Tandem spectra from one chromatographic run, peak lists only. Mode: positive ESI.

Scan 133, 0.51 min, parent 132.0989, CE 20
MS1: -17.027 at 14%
|| peak_mz || RelativeIntensity % ||
|| 89.072 || 23 ||
|| 86.096 || 100 ||

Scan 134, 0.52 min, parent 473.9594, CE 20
|| peak_mz || RelativeIntensity % ||
|| 464.954 || 100 ||

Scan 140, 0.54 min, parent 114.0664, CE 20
|| peak_mz || RelativeIntensity % ||
|| 114.067 || 98 ||
|| 70.065 || 100 ||

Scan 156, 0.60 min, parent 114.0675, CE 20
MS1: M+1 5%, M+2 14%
|| peak_mz || RelativeIntensity % ||
|| 114.066 || 100 ||
|| 70.065 || 88 ||

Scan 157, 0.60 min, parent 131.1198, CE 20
|| peak_mz || RelativeIntensity % ||
|| 86.096 || 100 ||

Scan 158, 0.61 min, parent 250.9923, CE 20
|| peak_mz || RelativeIntensity % ||
|| 241.987 || 74 ||
|| 223.976 || 100 ||
|| 196.967 || 55 ||

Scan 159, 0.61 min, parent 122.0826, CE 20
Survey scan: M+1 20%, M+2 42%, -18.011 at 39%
|| peak_mz || RelativeIntensity % ||
|| 122.097 || 100 ||

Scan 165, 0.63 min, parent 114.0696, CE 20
|| peak_mz || RelativeIntensity % ||
|| 114.066 || 100 ||
|| 70.065 || 88 ||

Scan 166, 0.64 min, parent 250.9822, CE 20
|| peak_mz || RelativeIntensity % ||
|| 241.988 || 60 ||
|| 223.977 || 100 ||
|| 196.965 || 74 ||

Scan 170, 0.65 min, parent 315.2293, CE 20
|| peak_mz || RelativeIntensity % ||
|| 315.229 || 29 ||
|| 149.023 || 30 ||
|| 91.054 || 100 ||

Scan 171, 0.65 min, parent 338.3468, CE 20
|| peak_mz || RelativeIntensity % ||
|| 90.056 || 100 ||

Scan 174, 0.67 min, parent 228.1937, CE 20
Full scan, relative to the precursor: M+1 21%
|| peak_mz || RelativeIntensity % ||
|| 95.085 || 100 ||

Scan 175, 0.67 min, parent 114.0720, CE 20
|| peak_mz || RelativeIntensity % ||
|| 70.066 || 100 ||

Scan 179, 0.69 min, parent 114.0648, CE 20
|| peak_mz || RelativeIntensity % ||
|| 114.066 || 67 ||
|| 70.065 || 100 ||

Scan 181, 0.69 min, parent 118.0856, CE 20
|| peak_mz || RelativeIntensity % ||
|| 72.081 || 100 ||

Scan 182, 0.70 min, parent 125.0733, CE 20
|| peak_mz || RelativeIntensity % ||
|| 125.071 || 100 ||

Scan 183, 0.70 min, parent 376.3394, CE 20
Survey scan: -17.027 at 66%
|| peak_mz || RelativeIntensity % ||
|| 341.307 || 100 ||

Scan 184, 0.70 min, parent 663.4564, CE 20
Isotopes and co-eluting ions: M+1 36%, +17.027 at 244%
|| peak_mz || RelativeIntensity % ||
|| 663.459 || 100 ||

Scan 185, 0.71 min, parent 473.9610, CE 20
|| peak_mz || RelativeIntensity % ||
|| 473.959 || 100 ||

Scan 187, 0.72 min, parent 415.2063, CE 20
|| peak_mz || RelativeIntensity % ||
|| 135.080 || 30 ||
|| 119.086 || 100 ||

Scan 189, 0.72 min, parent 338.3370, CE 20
|| peak_mz || RelativeIntensity % ||
|| 338.341 || 100 ||
|| 90.055 || 86 ||

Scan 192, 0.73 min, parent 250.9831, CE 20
|| peak_mz || RelativeIntensity % ||
|| 241.988 || 85 ||
|| 223.975 || 100 ||
|| 196.965 || 62 ||

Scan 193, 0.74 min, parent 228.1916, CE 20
|| peak_mz || RelativeIntensity % ||
|| 109.102 || 70 ||
|| 95.085 || 100 ||
|| 81.069 || 91 ||

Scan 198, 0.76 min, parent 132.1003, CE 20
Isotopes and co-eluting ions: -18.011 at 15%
|| peak_mz || RelativeIntensity % ||
|| 86.097 || 100 ||

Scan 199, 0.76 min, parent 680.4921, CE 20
|| peak_mz || RelativeIntensity % ||
|| 665.454 || 12 ||
|| 664.457 || 46 ||
|| 663.454 || 100 ||
|| 607.393 || 17 ||

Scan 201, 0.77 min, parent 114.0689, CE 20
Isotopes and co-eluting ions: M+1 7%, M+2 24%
|| peak_mz || RelativeIntensity % ||
|| 114.066 || 92 ||
|| 70.065 || 100 ||

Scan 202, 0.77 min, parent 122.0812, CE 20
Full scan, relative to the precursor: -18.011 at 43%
|| peak_mz || RelativeIntensity % ||
|| 122.097 || 100 ||

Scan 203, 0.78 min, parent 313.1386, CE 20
|| peak_mz || RelativeIntensity % ||
|| 311.200 || 27 ||
|| 149.025 || 37 ||
|| 91.054 || 100 ||

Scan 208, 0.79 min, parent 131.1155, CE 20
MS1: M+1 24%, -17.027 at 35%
|| peak_mz || RelativeIntensity % ||
|| 89.070 || 27 ||
|| 86.096 || 100 ||
|| 69.070 || 20 ||

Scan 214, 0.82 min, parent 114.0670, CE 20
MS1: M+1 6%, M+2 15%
|| peak_mz || RelativeIntensity % ||
|| 114.067 || 100 ||
|| 70.065 || 99 ||

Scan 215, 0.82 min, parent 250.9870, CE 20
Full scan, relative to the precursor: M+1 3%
|| peak_mz || RelativeIntensity % ||
|| 250.989 || 54 ||
|| 241.988 || 76 ||
|| 223.976 || 100 ||
|| 196.966 || 57 ||

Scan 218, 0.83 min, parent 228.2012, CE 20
|| peak_mz || RelativeIntensity % ||
|| 97.100 || 61 ||
|| 95.086 || 100 ||
|| 81.070 || 53 ||

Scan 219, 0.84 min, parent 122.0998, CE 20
|| peak_mz || RelativeIntensity % ||
|| 122.097 || 100 ||

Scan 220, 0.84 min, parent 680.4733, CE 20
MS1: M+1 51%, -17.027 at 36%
|| peak_mz || RelativeIntensity % ||
|| 665.463 || 13 ||
|| 664.458 || 57 ||
|| 663.456 || 100 ||
|| 607.392 || 21 ||

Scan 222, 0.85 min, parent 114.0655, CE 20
|| peak_mz || RelativeIntensity % ||
|| 114.066 || 82 ||
|| 70.065 || 100 ||

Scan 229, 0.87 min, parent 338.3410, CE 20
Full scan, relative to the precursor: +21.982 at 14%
|| peak_mz || RelativeIntensity % ||
|| 338.342 || 100 ||
|| 90.055 || 66 ||

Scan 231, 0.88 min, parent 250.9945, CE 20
|| peak_mz || RelativeIntensity % ||
|| 241.986 || 100 ||
|| 223.977 || 86 ||
|| 196.967 || 59 ||

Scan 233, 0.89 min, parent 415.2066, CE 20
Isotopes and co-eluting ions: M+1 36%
|| peak_mz || RelativeIntensity % ||
|| 119.086 || 100 ||

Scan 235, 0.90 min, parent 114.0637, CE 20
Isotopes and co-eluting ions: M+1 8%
|| peak_mz || RelativeIntensity % ||
|| 70.066 || 100 ||

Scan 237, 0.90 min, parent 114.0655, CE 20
|| peak_mz || RelativeIntensity % ||
|| 114.067 || 100 ||
|| 70.065 || 68 ||

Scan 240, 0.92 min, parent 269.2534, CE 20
|| peak_mz || RelativeIntensity % ||
|| 251.982 || 39 ||
|| 250.987 || 100 ||
|| 241.987 || 54 ||
|| 223.977 || 63 ||

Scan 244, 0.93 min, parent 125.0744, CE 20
|| peak_mz || RelativeIntensity % ||
|| 125.072 || 100 ||
|| 84.045 || 77 ||

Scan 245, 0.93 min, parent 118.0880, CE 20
|| peak_mz || RelativeIntensity % ||
|| 72.081 || 100 ||

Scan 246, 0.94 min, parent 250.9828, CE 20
|| peak_mz || RelativeIntensity % ||
|| 241.986 || 77 ||
|| 223.976 || 100 ||
|| 196.966 || 58 ||

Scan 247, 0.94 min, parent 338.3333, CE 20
|| peak_mz || RelativeIntensity % ||
|| 338.343 || 100 ||

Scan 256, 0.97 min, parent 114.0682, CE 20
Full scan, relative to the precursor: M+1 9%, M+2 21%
|| peak_mz || RelativeIntensity % ||
|| 114.066 || 100 ||
|| 70.066 || 57 ||

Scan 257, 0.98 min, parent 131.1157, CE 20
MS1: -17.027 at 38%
|| peak_mz || RelativeIntensity % ||
|| 89.071 || 25 ||
|| 86.096 || 100 ||

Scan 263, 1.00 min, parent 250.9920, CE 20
|| peak_mz || RelativeIntensity % ||
|| 241.987 || 83 ||
|| 223.976 || 100 ||
|| 196.967 || 49 ||

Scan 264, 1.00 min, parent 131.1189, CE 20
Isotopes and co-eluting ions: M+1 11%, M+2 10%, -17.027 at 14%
|| peak_mz || RelativeIntensity % ||
|| 86.096 || 100 ||

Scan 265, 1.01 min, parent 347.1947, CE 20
|| peak_mz || RelativeIntensity % ||
|| 313.273 || 100 ||

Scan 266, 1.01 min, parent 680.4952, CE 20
|| peak_mz || RelativeIntensity % ||
|| 665.464 || 10 ||
|| 664.455 || 46 ||
|| 663.453 || 100 ||
|| 607.395 || 16 ||

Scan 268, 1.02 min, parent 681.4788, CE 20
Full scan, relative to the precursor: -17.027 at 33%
|| peak_mz || RelativeIntensity % ||
|| 665.464 || 12 ||
|| 664.459 || 49 ||
|| 663.456 || 100 ||
|| 608.404 || 10 ||
|| 607.396 || 20 ||

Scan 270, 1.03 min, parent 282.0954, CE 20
|| peak_mz || RelativeIntensity % ||
|| 282.099 || 100 ||
|| 73.029 || 89 ||

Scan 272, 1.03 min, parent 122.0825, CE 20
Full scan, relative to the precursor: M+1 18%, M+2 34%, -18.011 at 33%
|| peak_mz || RelativeIntensity % ||
|| 122.096 || 100 ||

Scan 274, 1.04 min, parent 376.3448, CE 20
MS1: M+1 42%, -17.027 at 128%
|| peak_mz || RelativeIntensity % ||
|| 341.305 || 100 ||

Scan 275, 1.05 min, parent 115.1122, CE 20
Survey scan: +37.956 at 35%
|| peak_mz || RelativeIntensity % ||
|| 72.081 || 100 ||
|| 70.065 || 72 ||

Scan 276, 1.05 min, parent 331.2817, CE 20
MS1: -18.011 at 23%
|| peak_mz || RelativeIntensity % ||
|| 149.026 || 27 ||
|| 91.054 || 100 ||

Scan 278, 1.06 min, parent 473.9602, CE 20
|| peak_mz || RelativeIntensity % ||
|| 473.960 || 100 ||
|| 464.957 || 97 ||

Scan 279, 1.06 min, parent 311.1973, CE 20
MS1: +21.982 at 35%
|| peak_mz || RelativeIntensity % ||
|| 311.199 || 42 ||
|| 149.024 || 28 ||
|| 91.054 || 100 ||

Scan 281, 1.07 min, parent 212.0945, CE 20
|| peak_mz || RelativeIntensity % ||
|| 212.094 || 100 ||
|| 89.060 || 88 ||

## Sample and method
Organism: Homo sapiens
Acquired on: Bruker Impact II QqTOF
Material: serum
Clinical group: compensated NAFLD-related cirrhosis
Method: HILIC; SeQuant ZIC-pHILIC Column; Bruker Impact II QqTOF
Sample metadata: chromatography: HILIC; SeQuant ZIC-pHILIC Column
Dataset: Cirrhosis-related metabolomics study
Accession: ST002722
